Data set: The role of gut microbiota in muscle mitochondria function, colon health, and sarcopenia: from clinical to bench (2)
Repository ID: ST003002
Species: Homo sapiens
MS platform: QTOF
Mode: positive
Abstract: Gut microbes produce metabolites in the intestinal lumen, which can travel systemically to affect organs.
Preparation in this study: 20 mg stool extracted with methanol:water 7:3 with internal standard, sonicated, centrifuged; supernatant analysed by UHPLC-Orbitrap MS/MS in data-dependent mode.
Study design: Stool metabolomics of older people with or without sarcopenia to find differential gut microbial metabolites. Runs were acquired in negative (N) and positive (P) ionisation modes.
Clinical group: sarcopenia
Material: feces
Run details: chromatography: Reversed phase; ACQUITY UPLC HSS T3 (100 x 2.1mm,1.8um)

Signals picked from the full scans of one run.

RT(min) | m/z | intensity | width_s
4.65 | 798.1 | 4.5e2 | 5
4.65 | 782.1 | 4.3e2 | 7
4.65 | 812.8 | 3.9e2 | 5
4.65 | 811.2 | 3.5e2 | 2
4.65 | 898.5 | 3.1e2 | 2
4.65 | 959.1 | 3.1e2 | 6
4.66 | 589.3 | 1.4e3 | 3
4.66 | 917.5 | 8.3e2 | 8
4.66 | 811.5 | 5.0e2 | 4
4.66 | 781.8 | 4.3e2 | 6
4.66 | 961.6 | 3.2e2 | 2
4.66 | 958.6 | 2.9e2 | 2
4.66 | 915.1 | 1.0e3 | 7
4.66 | 914.6 | 1.0e3 | 8
4.66 | 665.4 | 6.7e2 | 2
4.66 | 667.9 | 4.6e2 | 2
4.66 | 617.7 | 4.4e2 | 5
4.66 | 187.1 | 4.0e2 | 4
4.66 | 925.0 | 3.5e2 | 5
4.66 | 83.0 | 3.1e2 | 3
4.67 | 917.0 | 8.6e2 | 8
4.67 | 920.0 | 4.4e2 | 6
4.68 | 205.1 | 5.4e2 | 3
4.69 | 613.3 | 1.1e3 | 6
4.69 | 183.1 | 7.6e2 | 3
4.69 | 316.1 | 5.1e2 | 6
4.69 | 609.3 | 3.7e2 | 5
4.70 | 631.3 | 1.6e3 | 6
4.71 | 430.1 | 1.2e3 | 4
4.71 | 493.1 | 3.8e2 | 2
4.71 | 601.3 | 4.5e2 | 4
4.71 | 687.4 | 3.8e2 | 2
4.72 | 625.4 | 1.3e3 | 5
4.72 | 614.3 | 3.2e2 | 5
4.73 | 335.2 | 4.5e2 | 2
4.74 | 319.2 | 6.9e2 | 3
4.74 | 303.1 | 6.8e2 | 2
4.74 | 357.1 | 4.0e2 | 2
4.75 | 506.1 | 9.4e2 | 4
4.75 | 709.4 | 5.9e2 | 2
4.76 | 561.3 | 1.1e3 | 4
4.76 | 621.3 | 9.5e2 | 6
4.76 | 512.2 | 5.2e2 | 3
4.76 | 261.1 | 3.3e2 | 4
4.77 | 647.3 | 5.9e2 | 3
4.78 | 731.5 | 5.5e2 | 2
4.78 | 733.9 | 3.3e2 | 2
4.79 | 539.2 | 1.0e3 | 5
4.80 | 321.2 | 2.1e3 | 2
4.80 | 343.2 | 9.9e2 | 3
4.80 | 619.3 | 7.4e2 | 6
4.80 | 359.1 | 3.8e2 | 2
4.81 | 623.3 | 1.9e3 | 5
4.81 | 753.5 | 6.3e2 | 2
4.81 | 755.9 | 4.9e2 | 2
4.82 | 180.1 | 4.8e2 | 2
4.82 | 420.3 | 3.7e2 | 2
4.84 | 778.0 | 5.5e2 | 2
4.84 | 775.5 | 5.4e2 | 2
4.85 | 776.0 | 3.6e2 | 2
4.87 | 513.2 | 8.4e2 | 6
4.87 | 797.5 | 4.9e2 | 2
4.87 | 800.0 | 4.1e2 | 2
4.87 | 798.0 | 3.7e2 | 2
4.89 | 186.1 | 3.9e2 | 15
4.90 | 335.2 | 9.4e2 | 3
4.90 | 820.0 | 4.8e2 | 2
4.90 | 389.2 | 4.5e2 | 2
4.90 | 559.2 | 9.2e2 | 4
4.90 | 210.1 | 8.5e2 | 6
4.90 | 819.5 | 5.5e2 | 2
4.90 | 601.3 | 3.5e2 | 7
4.90 | 114.9 | 3.5e2 | 9
4.90 | 207.2 | 3.4e2 | 18
4.91 | 565.2 | 5.8e2 | 3
4.91 | 187.1 | 4.5e2 | 34
4.92 | 841.5 | 5.8e2 | 2
4.92 | 844.0 | 4.7e2 | 2
4.93 | 387.2 | 1.5e3 | 3
4.93 | 355.2 | 4.8e2 | 2
4.93 | 842.0 | 4.8e2 | 2
4.93 | 209.1 | 4.4e2 | 2
4.93 | 844.5 | 3.4e2 | 2
4.94 | 83.0 | 3.5e2 | 32
4.95 | 621.3 | 7.8e2 | 5
4.95 | 633.2 | 4.4e2 | 3
4.95 | 864.0 | 3.5e2 | 2
4.95 | 625.4 | 2.3e3 | 4
4.95 | 863.5 | 5.3e2 | 2
4.95 | 609.3 | 3.2e2 | 6
4.96 | 448.1 | 5.7e2 | 2
4.97 | 633.3 | 5.5e2 | 2
4.97 | 261.1 | 3.6e2 | 16
4.98 | 885.5 | 4.4e2 | 2
4.98 | 886.1 | 4.0e2 | 2
4.98 | 598.4 | 3.5e2 | 2
4.99 | 107.1 | 4.4e2 | 27
5.00 | 710.3 | 4.2e2 | 2
5.00 | 907.6 | 3.6e2 | 2
5.00 | 257.0 | 1.5e3 | 37
5.02 | 105.0 | 4.8e2 | 38
5.02 | 339.0 | 4.8e2 | 34
5.02 | 539.2 | 4.3e2 | 2
5.02 | 587.3 | 3.7e2 | 4
5.03 | 263.0 | 5.4e2 | 34
5.03 | 626.1 | 2.8e2 | 2
5.04 | 491.3 | 1.6e3 | 4
5.05 | 492.1 | 6.9e2 | 2
5.05 | 642.1 | 4.2e2 | 2
5.05 | 640.4 | 3.6e2 | 2
5.05 | 130.2 | 3.0e2 | 7
5.05 | 645.3 | 2.8e2 | 2
5.05 | 237.1 | 2.7e2 | 5
5.06 | 342.2 | 3.8e2 | 9
5.07 | 647.3 | 1.3e3 | 4
5.07 | 333.2 | 5.3e2 | 2
5.07 | 545.3 | 5.2e2 | 5
5.07 | 557.3 | 4.5e2 | 3
5.07 | 656.7 | 3.9e2 | 2
5.07 | 241.0 | 3.8e2 | 4
5.08 | 434.3 | 1.3e3 | 3
5.08 | 225.1 | 2.9e2 | 3
5.09 | 633.3 | 5.9e2 | 3
5.09 | 195.1 | 4.9e2 | 16
5.09 | 671.7 | 4.2e2 | 2
5.09 | 669.8 | 3.2e2 | 2
5.10 | 671.4 | 4.8e2 | 2
5.10 | 100.0 | 4.0e2 | 33
5.10 | 381.3 | 8.2e2 | 4
5.10 | 684.8 | 5.7e2 | 2
5.10 | 235.1 | 4.0e2 | 25
5.10 | 347.2 | 3.5e2 | 16
5.10 | 414.3 | 3.4e2 | 3
5.10 | 435.3 | 3.4e2 | 2
5.11 | 181.0 | 1.3e3 | 36
5.11 | 390.1 | 7.2e2 | 2
5.11 | 547.3 | 5.5e2 | 4
5.11 | 350.1 | 5.2e2 | 2
5.11 | 686.4 | 4.9e2 | 2
5.11 | 684.4 | 3.8e2 | 2
5.11 | 307.2 | 3.5e2 | 5
5.11 | 349.2 | 3.2e2 | 4
5.12 | 462.1 | 9.8e2 | 3
5.12 | 494.3 | 6.4e2 | 3
5.13 | 575.2 | 7.8e2 | 3
5.13 | 700.8 | 4.2e2 | 2
5.13 | 699.1 | 4.2e2 | 2
5.14 | 162.0 | 6.1e2 | 3
5.14 | 699.4 | 3.8e2 | 2
5.15 | 329.1 | 1.3e3 | 3
5.15 | 476.1 | 1.2e3 | 3
5.15 | 306.1 | 7.4e2 | 3
5.15 | 242.1 | 5.1e2 | 3
5.15 | 193.0 | 4.6e2 | 2
5.15 | 98.1 | 4.3e2 | 2
5.15 | 492.1 | 4.2e2 | 2
5.15 | 587.3 | 1.1e3 | 3
5.15 | 715.8 | 5.4e2 | 2
5.15 | 471.2 | 4.7e2 | 2
5.15 | 542.1 | 4.4e2 | 2
5.15 | 607.3 | 4.2e2 | 2
5.15 | 160.0 | 2.4e2 | 4
5.16 | 259.1 | 8.7e2 | 3
5.16 | 730.4 | 4.4e2 | 2
5.16 | 715.4 | 3.6e2 | 2
5.16 | 710.3 | 3.5e2 | 2
5.16 | 267.2 | 2.9e2 | 2
5.16 | 261.1 | 2.8e2 | 5
5.17 | 728.5 | 4.7e2 | 2
5.17 | 577.3 | 4.2e2 | 3
5.17 | 730.1 | 3.4e2 | 2
5.19 | 744.8 | 5.0e2 | 2
5.19 | 745.1 | 4.2e2 | 3
5.19 | 209.2 | 2.9e2 | 2
5.20 | 440.1 | 1.4e3 | 3
5.20 | 456.0 | 6.2e2 | 4
5.20 | 435.1 | 4.1e2 | 2
5.20 | 535.2 | 4.1e2 | 4
5.20 | 759.8 | 3.8e2 | 2
5.21 | 758.1 | 3.6e2 | 2
5.22 | 539.2 | 4.2e2 | 5
5.22 | 774.5 | 3.9e2 | 2
5.22 | 241.0 | 2.5e2 | 4
5.23 | 487.2 | 8.3e2 | 6
5.24 | 788.8 | 4.0e2 | 2
5.25 | 803.8 | 4.5e2 | 2
5.25 | 802.2 | 3.3e2 | 2
5.25 | 621.3 | 3.0e2 | 2
5.25 | 803.5 | 2.8e2 | 2
5.25 | 267.2 | 2.6e2 | 3
5.26 | 404.1 | 7.5e2 | 3
5.26 | 470.1 | 4.9e2 | 2
5.27 | 432.3 | 2.2e3 | 4
5.27 | 107.1 | 4.1e2 | 12
5.27 | 647.3 | 3.8e2 | 5
5.27 | 249.1 | 3.2e2 | 5
5.28 | 309.2 | 4.4e2 | 13
5.28 | 130.2 | 4.2e2 | 11
5.28 | 225.1 | 3.0e2 | 6
5.29 | 251.2 | 3.4e2 | 6
